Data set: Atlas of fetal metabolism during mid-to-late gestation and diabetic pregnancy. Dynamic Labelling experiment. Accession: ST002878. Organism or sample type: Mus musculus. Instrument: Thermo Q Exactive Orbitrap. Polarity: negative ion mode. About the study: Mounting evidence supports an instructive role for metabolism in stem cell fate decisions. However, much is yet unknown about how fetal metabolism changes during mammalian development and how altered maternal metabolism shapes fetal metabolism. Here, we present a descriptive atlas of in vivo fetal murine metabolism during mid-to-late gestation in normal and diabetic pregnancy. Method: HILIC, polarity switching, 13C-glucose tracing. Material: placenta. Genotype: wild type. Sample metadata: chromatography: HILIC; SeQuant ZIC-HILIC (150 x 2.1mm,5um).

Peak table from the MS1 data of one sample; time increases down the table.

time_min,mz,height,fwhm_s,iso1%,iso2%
6.55,97.003,9.7e4,17,-,-
6.55,336.897,7.6e4,13,-,-
6.55,390.980,6.6e4,26,-,-
6.55,381.083,6.0e4,26,-,-
6.55,363.021,5.4e4,13,-,-
6.61,172.957,1.6e5,20,-,-
6.61,154.946,1.4e5,20,-,-
6.61,372.969,1.0e5,23,-,-
6.61,368.123,9.9e4,22,-,-
6.61,203.054,3.0e4,16,-,-
6.61,94.992,2.8e4,162,-,-
6.66,423.984,1.1e5,13,-,-
6.66,185.011,9.7e4,13,-,-
6.66,320.091,8.8e4,16,-,-
6.66,239.114,6.3e4,13,-,-
6.66,194.905,5.5e4,16,-,-
6.66,383.046,2.4e4,20,-,-
6.71,206.102,1.7e5,16,-,-
6.71,236.077,1.7e5,19,-,-
6.71,310.077,1.3e5,19,-,-
6.71,161.008,1.2e5,32,-,-
6.71,236.113,1.2e5,13,-,-
6.71,256.113,1.1e5,13,-,-
6.71,572.078,1.1e5,19,-,-
6.71,191.066,9.9e4,22,-,-
6.71,460.166,9.1e4,16,-,-
6.71,162.067,8.8e4,16,-,-
6.71,199.000,8.1e4,25,-,-
6.71,472.129,6.8e4,13,-,-
6.71,421.027,5.3e4,25,-,-
6.71,289.049,5.0e4,19,-,-
6.71,430.155,5.0e4,16,-,-
6.71,110.060,4.5e4,13,-,-
6.71,343.050,4.4e4,22,-,-
6.71,302.034,3.4e4,20,-,-
6.71,221.066,3.4e4,19,-,-
6.71,284.043,3.1e4,13,-,-
6.71,188.092,2.6e4,16,-,-
6.71,491.190,2.4e4,13,-,-
6.71,152.070,2.4e4,16,-,-
6.77,139.006,2.2e5,31,-,-
6.77,519.185,2.2e5,13,24,-
6.77,220.082,2.0e5,16,-,-
6.77,490.048,2.0e5,13,-,-
6.77,412.071,1.9e5,13,-,-
6.77,498.109,1.8e5,13,-,-
6.77,192.050,1.6e5,13,-,-
6.77,189.087,1.6e5,19,-,-
6.77,239.076,1.4e5,25,-,-
6.77,329.138,1.4e5,13,-,-
6.77,650.213,1.4e5,13,-,-
6.77,210.037,1.1e5,19,-,-
6.77,200.053,1.0e5,16,-,-
6.77,468.151,1.0e5,25,-,-
6.77,518.132,8.9e4,13,-,-
6.77,211.082,8.8e4,19,-,-
6.77,304.133,7.9e4,16,-,-
6.77,98.060,7.8e4,16,-,-
6.77,490.133,7.5e4,10,-,-
6.77,385.115,7.2e4,19,-,-
6.77,100.039,7.1e4,16,-,-
6.77,305.103,7.0e4,16,-,-
6.77,132.029,6.3e4,22,-,-
6.77,307.094,6.0e4,16,-,-
6.77,202.071,5.8e4,16,-,-
6.77,366.056,5.5e4,16,-,-
6.77,510.142,5.3e4,13,-,-
6.77,341.108,5.2e4,22,-,-
6.77,358.134,4.9e4,13,-,-
6.77,205.070,4.8e4,25,-,-
6.77,313.003,4.3e4,23,-,-
6.77,88.011,4.0e4,19,-,-
6.77,439.088,3.8e4,16,-,-
6.77,346.054,3.7e4,16,-,-
6.77,222.023,3.6e4,13,-,-
6.82,495.150,2.0e5,16,-,-
6.82,413.073,1.7e5,10,-,-
6.82,479.086,1.4e5,9,-,-
6.82,216.050,1.3e5,34,-,-
6.82,442.123,1.3e5,13,-,-
6.82,395.011,1.3e5,13,-,-
6.82,146.044,1.3e5,22,-,-
6.82,376.004,1.2e5,13,-,-
6.82,461.076,1.2e5,9,-,-
6.82,221.046,1.0e5,13,-,-
6.82,212.053,9.4e4,16,-,-
6.82,526.105,8.6e4,16,-,-
6.82,387.077,7.7e4,13,-,-
6.82,265.147,6.6e4,41,-,-
6.82,321.048,6.5e4,13,-,-
6.82,136.990,3.4e4,32,-,-
6.82,77.968,3.1e4,168,-,-
6.82,393.082,2.5e4,12,-,-
6.87,228.063,2.0e5,16,-,-
6.87,369.083,1.9e5,12,-,-
6.87,403.554,1.8e5,12,-,-
6.87,565.199,1.5e5,12,-,-
6.87,388.124,1.3e5,15,-,-
6.87,274.177,1.2e5,13,-,-
6.87,808.116,1.1e5,16,-,-
6.87,282.033,1.1e5,22,-,-
6.87,394.078,9.8e4,28,-,-
6.87,378.096,9.0e4,12,-,-
6.87,176.055,8.5e4,25,-,-
6.87,360.010,7.1e4,39,-,-
6.87,237.060,6.4e4,15,-,-
6.87,172.060,6.3e4,22,-,-
6.87,215.055,5.9e4,41,-,-
6.87,571.147,5.6e4,21,-,-
6.87,227.103,4.7e4,89,-,-
6.87,357.140,4.6e4,16,-,-
6.87,404.056,4.0e4,16,-,-
6.87,277.183,3.6e4,28,-,-
6.87,332.044,2.9e4,13,-,-
6.87,229.071,2.6e4,50,-,-
6.87,141.016,2.6e4,13,-,-
6.93,110.071,2.3e5,12,-,-
6.93,143.034,2.2e5,37,-,-
6.93,221.052,2.1e5,18,-,-
6.93,155.058,2.0e5,12,-,-
6.93,334.124,1.9e5,12,-,-
6.93,546.170,1.7e5,15,-,-
6.93,553.187,1.7e5,15,-,-
6.93,140.070,1.7e5,69,-,-
6.93,426.129,1.4e5,18,-,-
6.93,445.081,1.2e5,12,-,-
6.93,92.033,1.2e5,37,-,-
6.93,136.050,1.2e5,12,-,-
6.93,267.071,1.0e5,12,-,-
6.93,198.007,1.0e5,19,-,-
6.93,463.092,9.6e4,12,-,-
6.93,205.051,9.1e4,18,-,-
6.93,413.133,8.7e4,12,-,-
6.93,185.075,8.6e4,15,-,-
6.93,269.013,8.1e4,12,-,-
6.93,148.032,7.4e4,25,-,-
6.93,433.144,7.4e4,12,-,-
6.93,258.028,7.3e4,22,-,-
6.93,159.065,7.1e4,37,-,-
6.93,144.065,7.0e4,12,-,-
6.93,116.927,6.3e4,32,-,-
6.93,223.049,6.0e4,18,-,-
6.93,189.076,5.6e4,22,-,-
6.93,529.156,5.5e4,19,-,-
6.93,254.014,3.0e4,25,-,-
6.98,277.058,2.2e5,9,-,-
6.98,364.091,1.9e5,15,-,-
6.98,456.085,1.7e5,18,-,-
6.98,78.957,1.4e5,15,-,-
6.98,118.040,1.3e5,31,-,-
6.98,179.996,9.8e4,22,-,-
6.98,396.094,9.2e4,22,-,-
6.98,310.114,8.7e4,12,-,-
6.98,436.157,8.7e4,12,-,-
6.98,396.081,8.5e4,31,-,-
6.98,507.148,7.6e4,12,-,-
6.98,415.101,7.2e4,12,-,-
6.98,213.016,6.9e4,25,-,-
6.98,435.172,6.1e4,31,-,-
6.98,97.028,5.0e4,81,-,-
6.98,112.039,4.4e4,41,-,-
6.98,102.026,3.3e4,15,-,-
7.03,222.061,2.3e5,12,-,-
7.03,327.086,2.1e5,12,-,-
7.03,436.111,1.9e5,18,-,-
7.03,206.029,1.2e5,90,-,-
7.03,425.110,1.1e5,28,-,-
7.03,492.118,1.0e5,21,-,-
7.03,95.012,1.0e5,31,-,-
7.03,302.100,1.0e5,24,-,-
7.03,378.084,9.6e4,31,-,-
7.03,762.207,8.7e4,18,-,-
7.03,379.144,6.4e4,12,-,-
7.03,385.088,5.9e4,28,-,-
7.03,428.107,5.5e4,21,-,-
7.03,267.065,4.8e4,12,-,-
7.08,91.049,1.6e5,18,-,-
7.08,310.125,1.6e5,21,-,-
7.08,343.080,1.5e5,15,-,-
7.08,298.023,1.3e5,15,-,-
7.08,254.033,1.1e5,28,-,-
7.08,310.090,5.8e4,12,-,-
7.08,152.042,5.5e4,21,-,-
7.13,505.104,2.1e5,21,-,-
7.13,880.147,2.0e5,15,-,-
7.13,755.133,1.7e5,15,-,-
7.13,876.089,1.6e5,12,-,-
7.13,626.060,1.5e5,12,-,-
7.13,756.153,1.4e5,18,-,-
7.13,163.998,1.3e5,28,-,-
7.13,81.951,1.1e5,15,-,-
7.13,128.006,8.3e4,15,-,-
7.18,881.165,1.4e5,15,-,-
7.18,299.100,1.2e5,21,-,-
7.18,632.115,7.2e4,15,-,-
7.18,313.134,6.6e4,25,-,-
7.18,380.090,6.3e4,21,-,-
7.18,169.006,6.2e4,15,-,-
7.18,167.010,6.2e4,15,-,-
7.18,478.109,6.0e4,15,-,-
7.18,184.060,5.5e4,67,-,-
7.18,886.203,5.2e4,15,-,-
7.18,272.007,5.2e4,25,-,-
7.18,300.084,5.1e4,18,-,-
7.18,448.122,3.4e4,25,-,-
7.23,78.957,1.7e5,15,-,-
7.23,272.044,1.1e5,19,-,-
7.23,368.096,9.5e4,12,-,-
7.23,234.991,8.8e4,16,-,-
7.23,395.079,7.7e4,22,-,-
7.23,72.992,7.5e4,80,-,-
7.23,325.124,6.4e4,12,-,-
7.23,276.085,6.1e4,19,-,-
7.23,294.021,5.5e4,15,-,-
7.23,103.039,3.5e4,28,-,-
7.28,125.034,2.0e5,22,-,-
7.28,201.020,1.5e5,12,-,-
7.28,253.056,1.5e5,12,-,-
7.28,423.094,1.4e5,12,-,-
7.28,393.047,1.3e5,16,-,-
7.28,109.039,1.3e5,43,-,-
7.28,278.998,1.3e5,19,-,-
7.28,253.001,1.3e5,16,-,-
7.28,146.057,1.1e5,22,-,-
7.28,421.078,9.8e4,19,-,-
7.28,101.071,8.7e4,22,-,-
7.28,377.052,7.9e4,9,-,-
7.28,446.095,6.6e4,19,-,-
7.28,173.044,5.4e4,68,-,-
7.28,896.075,5.1e4,19,-,-
7.28,202.034,4.8e4,25,-,-
7.33,193.034,2.1e5,16,-,-
7.33,114.018,1.8e5,25,-,-
7.33,159.029,1.7e5,19,-,-
7.33,398.097,1.5e5,16,-,-
7.33,272.999,1.0e5,28,-,-
7.33,568.153,1.0e5,28,-,-
7.33,286.977,8.1e4,28,-,-
7.33,771.061,7.7e4,19,-,-
7.33,356.975,7.1e4,19,-,-
7.33,646.046,5.0e4,22,-,-
7.33,309.108,4.0e4,19,-,-
7.39,273.007,2.0e5,13,-,-
7.39,522.086,2.0e5,13,-,-
7.39,245.012,1.9e5,13,-,-
7.39,365.134,1.5e5,22,29,-
7.39,912.129,1.1e5,13,-,-
7.39,275.022,8.7e4,13,-,-
7.39,413.073,5.8e4,29,-,-
7.39,424.032,5.5e4,25,-,-
7.39,521.128,5.4e4,25,-,-
7.39,187.108,3.8e4,19,-,-
7.39,164.070,3.5e4,59,-,-
7.39,391.032,3.3e4,13,-,-
7.39,112.039,3.1e4,13,-,-
7.44,385.061,1.2e5,22,-,-
7.44,411.073,1.0e5,16,-,-
7.44,188.103,9.1e4,22,-,-
7.44,259.056,8.3e4,25,-,-
7.44,145.097,7.9e4,22,-,-
7.44,256.058,5.3e4,28,-,-
7.44,356.149,4.7e4,13,-,-
7.44,210.033,4.3e4,22,-,-
7.44,107.024,4.2e4,19,-,-
7.44,511.158,3.8e4,19,-,-
7.44,250.144,2.8e4,19,-,-
7.44,215.055,2.6e4,16,-,-
7.49,73.568,1.8e5,13,-,-
7.49,487.176,1.7e5,13,-,-
7.49,433.055,1.7e5,13,-,-
7.49,333.058,1.6e5,31,-,-
7.49,293.098,1.6e5,13,-,-
7.49,594.180,1.5e5,9,-,-
7.49,313.112,1.2e5,16,-,-
7.49,508.110,8.0e4,9,-,-
7.49,73.567,5.6e4,29,-,-
7.49,173.055,5.1e4,12,-,-
7.49,282.038,4.5e4,22,-,-
7.49,144.076,4.0e4,13,-,-
7.49,408.010,3.6e4,22,-,-
7.49,136.990,2.5e4,22,-,-
7.49,473.161,2.1e4,12,-,-
7.49,187.096,1.9e4,16,-,-
7.55,121.039,2.3e5,34,-,-
7.55,462.091,1.8e5,12,-,-
7.55,499.116,1.7e5,12,46,-
7.55,987.200,1.6e5,15,37,-
7.55,454.110,1.2e5,12,-,-
7.55,286.081,1.1e5,28,-,-
7.55,657.179,8.8e4,13,-,-
7.55,167.016,7.5e4,31,-,-
7.55,82.028,5.2e4,62,-,-
7.55,312.056,4.0e4,13,-,-
7.55,127.998,3.5e4,43,-,-
7.55,218.030,3.1e4,15,-,-
7.55,96.008,2.9e4,16,-,-
7.60,302.054,2.3e5,28,-,-
7.60,528.136,2.1e5,19,20,-
7.60,633.142,1.9e5,13,26,-
7.60,136.006,1.8e5,31,-,-
7.60,497.146,1.1e5,31,-,-
7.60,71.515,1.1e5,31,-,-
7.60,390.033,1.1e5,31,-,-
7.60,618.150,9.8e4,25,-,-
7.60,601.128,9.2e4,16,-,-
7.60,324.113,8.8e4,34,-,-
7.60,520.150,8.2e4,13,-,-
7.60,346.075,8.2e4,22,-,-
7.60,187.999,8.1e4,13,-,-
7.60,616.176,8.0e4,22,-,-
7.60,634.195,7.9e4,28,-,-
7.60,137.985,6.3e4,28,-,-
7.60,226.032,6.0e4,16,-,-
7.60,715.133,5.8e4,19,-,-
7.60,218.009,5.7e4,15,-,-
7.60,527.140,5.6e4,15,-,-
7.60,170.019,5.4e4,28,-,-
7.60,566.111,4.6e4,13,-,-
7.60,683.181,4.5e4,25,-,-
7.60,81.023,3.9e4,25,-,-
7.60,542.114,3.5e4,16,-,-
7.65,471.103,2.0e5,16,-,-
7.65,145.049,8.5e4,44,-,-
7.65,655.103,8.1e4,13,-,-
7.65,368.036,6.7e4,25,-,-
7.65,464.107,4.2e4,22,-,-
7.65,701.200,3.7e4,19,-,-
7.65,610.175,3.5e4,25,-,-
7.70,321.129,2.2e5,31,14,-
7.70,377.001,2.1e5,12,-,-
7.70,545.151,1.8e5,15,23,-
7.70,971.149,1.0e5,22,-,-
7.70,99.044,8.6e4,15,-,-
7.70,636.161,7.1e4,25,-,-
7.70,688.170,6.6e4,12,-,-
7.70,272.088,6.1e4,40,-,-
7.70,328.058,5.2e4,28,-,-
7.70,236.030,5.0e4,18,-,-
7.70,544.155,3.6e4,25,-,-
7.70,377.084,3.1e4,46,-,-
7.75,144.065,2.3e5,18,-,-
7.75,383.082,1.6e5,12,-,-
7.75,533.134,1.4e5,40,-,-
7.75,335.074,1.2e5,12,-,-
7.75,468.009,1.2e5,25,-,-
7.75,357.133,1.1e5,12,-,-
7.75,152.001,1.1e5,15,-,-
7.75,523.095,1.1e5,22,-,-
7.75,170.044,1.1e5,25,-,-
7.75,396.113,9.5e4,56,-,-
7.75,303.032,8.1e4,12,-,-
7.75,418.101,7.8e4,12,-,-
7.75,268.012,7.7e4,31,-,-
7.75,551.145,6.5e4,37,-,-
7.75,302.098,6.2e4,15,-,-
7.75,666.208,6.2e4,25,-,-
7.75,315.041,6.1e4,34,-,-
7.75,253.049,5.9e4,22,-,-
7.75,477.076,5.7e4,15,-,-
7.75,250.019,5.4e4,15,-,-
7.75,512.141,4.3e4,25,-,-
7.75,152.994,4.2e4,37,-,-
7.75,278.051,3.5e4,18,-,-
7.75,126.055,2.5e4,43,-,-
7.80,441.097,2.1e5,9,-,-
7.80,264.108,2.0e5,25,-,-
7.80,493.127,1.8e5,15,-,-
7.80,337.062,1.3e5,15,-,-
7.80,200.055,1.2e5,18,-,-
7.80,469.088,1.2e5,28,-,-
7.80,364.036,1.1e5,18,-,-
7.80,232.923,1.1e5,25,-,-
7.80,595.164,1.0e5,9,-,-
7.80,248.077,9.3e4,15,-,-
7.80,237.080,7.8e4,37,-,-
7.80,100.039,7.1e4,15,-,-
7.80,184.000,6.8e4,12,-,-
7.80,428.066,5.9e4,25,-,-
7.80,541.120,5.5e4,34,-,-
7.80,268.049,5.3e4,28,-,-
7.80,506.043,5.1e4,15,-,-
7.80,410.015,5.0e4,15,-,-
7.80,348.022,4.9e4,15,-,-
7.80,674.194,4.8e4,25,-,-
7.80,250.092,4.7e4,21,-,-
7.80,467.013,4.6e4,21,-,-
7.80,559.130,4.4e4,31,-,-
7.80,129.031,4.2e4,18,-,-
7.80,232.082,3.9e4,21,-,-
7.80,277.184,2.8e4,38,-,-
7.85,282.944,2.3e5,15,-,-
7.85,280.019,2.1e5,12,-,-
7.85,534.130,1.3e5,12,-,-
7.85,190.017,1.2e5,12,-,-
7.85,150.033,8.6e4,15,-,-
7.85,524.104,8.2e4,15,-,-
7.85,322.072,8.2e4,9,-,-
7.85,344.967,7.3e4,12,-,-
7.85,142.997,5.6e4,15,-,-
7.85,244.959,5.0e4,18,-,-
